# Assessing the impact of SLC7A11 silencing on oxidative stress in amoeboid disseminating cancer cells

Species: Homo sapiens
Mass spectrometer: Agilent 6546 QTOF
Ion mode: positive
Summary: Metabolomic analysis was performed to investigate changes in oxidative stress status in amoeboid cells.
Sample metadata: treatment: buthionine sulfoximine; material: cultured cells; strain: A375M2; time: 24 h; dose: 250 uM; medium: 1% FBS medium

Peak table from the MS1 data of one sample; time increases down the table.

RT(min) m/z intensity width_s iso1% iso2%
10.37 952.521 9.8e3 14 - -
10.37 591.356 8.8e3 5 - -
10.37 779.792 6.2e3 12 - -
10.37 1071.452 5.9e3 9 - -
10.37 781.699 4.8e3 9 - -
10.37 123.116 4.3e3 15 - -
10.37 681.325 4.1e3 4 - -
10.39 779.427 1.0e4 12 - -
10.39 857.564 8.4e3 10 - -
10.39 936.500 7.7e3 8 - -
10.39 1071.464 7.4e3 8 - -
10.39 857.667 7.1e3 8 - -
10.39 476.765 6.6e3 10 37 -
10.39 468.255 5.1e3 8 - -
10.39 859.567 4.7e3 8 - -
10.39 1071.324 4.4e3 7 97 -
10.39 779.879 4.3e3 12 - -
10.41 857.468 1.2e4 6 - -
10.41 779.518 1.0e4 8 - -
10.41 857.368 8.8e3 12 77 -
10.41 952.625 7.8e3 9 - -
10.41 952.409 7.4e3 7 95 -
10.41 714.641 6.9e3 7 - -
10.41 779.335 6.1e3 7 - -
10.41 857.763 5.9e3 12 - -
10.41 952.299 5.0e3 10 133 -
10.41 779.974 4.8e3 8 - -
10.41 955.180 4.2e3 9 - -
10.41 714.976 4.1e3 7 - -
10.42 857.266 1.3e4 7 - -
10.42 779.698 1.1e4 10 - -
10.42 713.331 9.1e3 5 - -
10.42 952.514 9.0e3 9 - -
10.42 779.609 8.7e3 11 - -
10.42 714.726 6.7e3 6 - -
10.42 952.743 6.4e3 9 - -
10.42 1071.580 5.9e3 10 - -
10.42 195.112 5.8e3 7 - -
10.42 791.067 5.8e3 11 - -
10.42 857.165 4.9e3 15 158 -
10.42 1224.525 4.6e3 8 - -
10.44 952.852 7.3e3 11 - -
10.44 404.199 5.9e3 5 - -
10.44 714.807 5.9e3 12 - -
10.44 714.561 5.2e3 12 - -
10.44 790.793 5.0e3 15 - -
10.44 521.254 4.7e3 10 - -
10.46 725.144 6.6e3 4 - -
10.46 350.205 5.6e3 4 - -
10.46 102.943 5.6e3 75 - -
10.46 790.882 5.5e3 11 - -
10.46 790.979 5.2e3 9 - -
10.46 966.525 5.1e3 12 - -
10.46 210.109 4.9e3 4 - -
10.46 699.402 4.3e3 7 - -
10.46 1087.345 4.3e3 8 - -
10.47 212.156 2.0e4 8 - -
10.47 173.106 8.0e3 8 - -
10.47 869.873 6.8e3 11 - -
10.47 870.066 6.0e3 5 - -
10.47 121.050 5.3e3 123 - -
10.47 966.408 4.8e3 8 - -
10.47 791.156 4.3e3 11 - -
10.47 610.815 4.2e3 10 - -
10.49 979.525 2.0e4 6 53 14
10.49 301.112 1.9e4 5 - -
10.49 127.086 1.8e4 5 - -
10.49 471.058 1.5e4 5 - -
10.49 113.070 1.4e4 5 - -
10.49 112.111 7.9e3 5 - -
10.49 295.095 7.6e3 5 - -
10.49 490.266 6.2e3 8 - -
10.49 144.064 5.8e3 4 - -
10.49 790.890 5.6e3 4 - -
10.49 870.075 5.6e3 12 - -
10.49 158.117 5.6e3 4 - -
10.49 141.102 5.6e3 4 - -
10.49 183.149 5.4e3 5 - -
10.49 647.020 4.7e3 4 - -
10.51 229.153 1.7e4 5 - -
10.51 357.213 1.6e4 5 - -
10.51 525.286 1.5e4 6 - -
10.51 673.338 1.4e4 5 - -
10.51 498.779 1.0e4 7 43 -
10.51 627.317 9.7e3 6 - -
10.51 635.381 5.8e3 4 - -
10.51 1067.572 4.8e3 4 - -
10.51 250.154 4.5e3 4 - -
10.51 509.244 4.4e3 4 - -
10.51 348.160 4.1e3 5 - -
10.52 653.332 1.5e4 6 - -
10.52 491.297 9.2e3 5 - -
10.52 843.445 6.8e3 6 - -
10.52 966.298 5.3e3 7 - -
10.54 103.955 2.1e4 46 - -
10.54 757.358 7.7e3 4 - -
10.54 565.280 7.1e3 6 - -
10.54 869.972 6.7e3 8 - -
10.54 390.172 6.3e3 4 - -
10.56 1023.551 1.3e4 7 66 -
